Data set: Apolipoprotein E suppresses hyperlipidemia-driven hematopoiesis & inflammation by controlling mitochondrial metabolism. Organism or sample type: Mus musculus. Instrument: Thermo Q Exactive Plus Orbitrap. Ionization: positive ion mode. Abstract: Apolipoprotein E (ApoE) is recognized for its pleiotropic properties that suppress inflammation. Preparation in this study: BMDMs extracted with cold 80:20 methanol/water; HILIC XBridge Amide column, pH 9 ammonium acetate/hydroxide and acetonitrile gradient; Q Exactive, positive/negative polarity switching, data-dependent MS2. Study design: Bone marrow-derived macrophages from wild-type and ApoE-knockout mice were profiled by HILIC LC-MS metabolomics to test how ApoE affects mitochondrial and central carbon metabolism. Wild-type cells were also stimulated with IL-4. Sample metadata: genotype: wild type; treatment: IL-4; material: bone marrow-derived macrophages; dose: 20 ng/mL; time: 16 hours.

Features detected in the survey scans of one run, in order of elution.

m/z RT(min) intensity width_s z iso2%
268.9706 11.38 5.4e5 21 - -
850.0150 11.38 5.3e5 11 - -
733.0041 11.38 4.3e5 15 - -
810.0040 11.38 3.9e5 16 - -
187.0141 11.38 3.8e5 13 - -
104.4956 11.38 3.8e5 21 - -
63.7792 11.38 3.7e5 18 - -
119.0580 11.38 3.5e5 21 - -
299.0090 11.38 3.5e5 10 - -
105.0053 11.38 3.5e5 39 - -
846.0245 11.38 3.3e5 10 - -
673.4822 11.38 3.3e5 15 - -
350.7532 11.38 3.0e5 26 - -
858.9913 11.38 3.0e5 23 - -
773.4954 11.38 2.7e5 11 - -
428.8590 11.38 2.6e5 11 - -
269.0222 11.41 6.8e5 57 - -
105.0394 11.41 6.6e5 10 - -
562.5068 11.41 6.2e5 10 - -
104.9981 11.41 5.2e5 13 - -
87.7491 11.41 4.5e5 16 - -
160.0345 11.41 2.7e5 36 - -
531.9856 11.41 2.3e5 21 - -
632.4829 11.41 1.6e5 10 - -
187.0907 11.44 7.0e5 16 - -
186.8966 11.44 6.1e5 13 - -
146.0129 11.44 5.1e5 15 - -
268.8287 11.44 4.8e5 15 3 -
187.0121 11.44 3.6e5 47 - -
714.4843 11.44 2.5e5 11 - -
787.0043 11.44 2.5e5 8 - -
376.9918 11.46 6.1e5 8 - -
458.9949 11.46 5.3e5 10 - -
458.0621 11.46 4.5e5 10 - -
355.0097 11.46 4.2e5 11 - -
241.0176 11.46 3.7e5 13 - -
235.9674 11.46 3.1e5 15 - -
253.0253 11.46 2.4e5 10 - -
622.9995 11.46 2.3e5 7 - -
178.9928 11.49 1.2e6 16 - -
